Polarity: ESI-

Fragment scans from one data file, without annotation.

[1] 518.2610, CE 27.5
61.9884 100

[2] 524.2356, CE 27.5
61.9884 100

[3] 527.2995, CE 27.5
123.3599 90
125.2635 100
146.2546 97
198.4206 87
204.0221 92
245.3835 84
295.5034 90

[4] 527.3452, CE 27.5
69.0065 5
72.9932 2
75.0088 100

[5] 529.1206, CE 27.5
57.9331 46
71.0095 83
71.0132 95
99.0453 68
125.0248 71
143.0358 100
240.1360 48
445.8123 52
472.9221 61
489.2353 53
511.2625 74

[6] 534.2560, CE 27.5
61.9883 100

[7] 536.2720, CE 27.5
61.9884 100

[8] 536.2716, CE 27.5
61.9883 100

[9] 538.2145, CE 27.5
61.9883 100
376.2504 2

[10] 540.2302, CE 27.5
61.9883 100
69.1348 4

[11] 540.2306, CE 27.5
61.9884 100
69.0743 5

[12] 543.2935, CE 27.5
57.0174 26
59.0137 100
75.0088 77
78.9591 82
103.0035 32
103.0147 41
133.0157 27
152.9956 54
448.6518 30

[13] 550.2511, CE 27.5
61.9883 100

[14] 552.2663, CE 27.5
61.9883 100

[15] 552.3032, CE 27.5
61.9883 100
69.0634 4
80.9651 4

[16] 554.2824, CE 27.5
61.9883 100

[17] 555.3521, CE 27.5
59.0138 100
75.0087 3
103.0150 87

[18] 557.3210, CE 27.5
61.9883 100

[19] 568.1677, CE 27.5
61.9884 100

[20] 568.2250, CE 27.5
61.9884 100
69.8303 2

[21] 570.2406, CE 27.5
61.9883 100

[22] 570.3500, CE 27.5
61.9883 100
69.0860 2

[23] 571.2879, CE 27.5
61.9883 100

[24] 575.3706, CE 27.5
63.4254 80
71.2902 81
71.3292 94
71.3326 88
83.4613 79
84.0591 83
112.2536 97
115.8338 87
150.2516 79
153.4601 79
252.0895 100
265.8822 92
510.6324 86

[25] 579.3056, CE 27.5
61.9884 100
277.2174 2

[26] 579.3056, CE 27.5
61.9883 100

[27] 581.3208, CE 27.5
61.9883 100
279.2341 2

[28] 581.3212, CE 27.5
61.9883 100

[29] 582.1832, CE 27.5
61.9883 100
70.6399 5

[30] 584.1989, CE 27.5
61.9883 100

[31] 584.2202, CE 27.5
61.9883 100

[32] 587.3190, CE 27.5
61.9883 100
69.0969 3

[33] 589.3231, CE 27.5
75.0088 100

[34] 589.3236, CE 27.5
75.0088 100

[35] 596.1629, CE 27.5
61.9884 100

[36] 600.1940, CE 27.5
61.9883 100
69.3985 3

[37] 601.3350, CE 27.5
61.9884 100

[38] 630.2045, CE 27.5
61.9883 100

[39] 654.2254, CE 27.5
61.9883 100

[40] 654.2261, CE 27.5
61.9884 100

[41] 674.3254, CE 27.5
61.9884 100

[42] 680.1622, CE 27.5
61.9882 63
71.0432 100
290.0273 62
507.7666 67

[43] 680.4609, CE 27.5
61.9884 100

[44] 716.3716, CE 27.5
61.9883 100

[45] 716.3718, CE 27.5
61.9883 100

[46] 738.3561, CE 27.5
61.9883 100

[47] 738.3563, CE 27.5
61.9883 100

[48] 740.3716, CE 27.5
61.9883 100

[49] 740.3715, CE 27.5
61.9883 100

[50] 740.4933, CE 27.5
61.9883 100

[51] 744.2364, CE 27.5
61.9883 100

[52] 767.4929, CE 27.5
60.9931 16
88.9882 100
89.0245 5

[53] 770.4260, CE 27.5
72.9693 4
211.1343 100
212.1373 11
253.0935 6
277.2167 52
278.2192 5
380.7002 5
447.2252 27
707.4356 12

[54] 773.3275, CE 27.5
78.9591 6
79.9575 3
96.9602 100
277.2173 2
453.0966 3
713.3068 4

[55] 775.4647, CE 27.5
78.9591 5
79.9574 4
96.9602 100

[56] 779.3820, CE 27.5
59.0138 100
103.0150 62

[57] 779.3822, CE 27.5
59.0138 100
103.0150 68

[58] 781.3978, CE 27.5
59.0139 100
102.9571 2
103.0151 76

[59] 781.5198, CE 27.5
59.0138 100
75.0088 2
103.0151 79

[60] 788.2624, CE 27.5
61.9883 100

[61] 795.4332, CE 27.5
73.0295 2
99.9260 10
116.9288 100
117.0195 5
117.9289 6

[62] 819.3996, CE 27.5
59.0138 100
71.0138 2
101.0242 2
141.0171 52
279.2343 7
361.2357 4
397.1342 12
415.1454 3
419.1180 2
437.1269 3
469.0680 2

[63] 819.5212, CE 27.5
59.0139 100
141.0172 66
677.4971 14
678.4998 4

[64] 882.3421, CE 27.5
61.9884 100
819.3510 5

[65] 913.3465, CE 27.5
109.0300 3
133.0296 22
135.0454 17
149.0606 4
161.0246 100
162.0278 5
179.0351 24
203.0350 2
243.0662 14
271.0981 2
297.0770 2
315.0875 4
341.0885 61
342.0919 6
359.0779 6
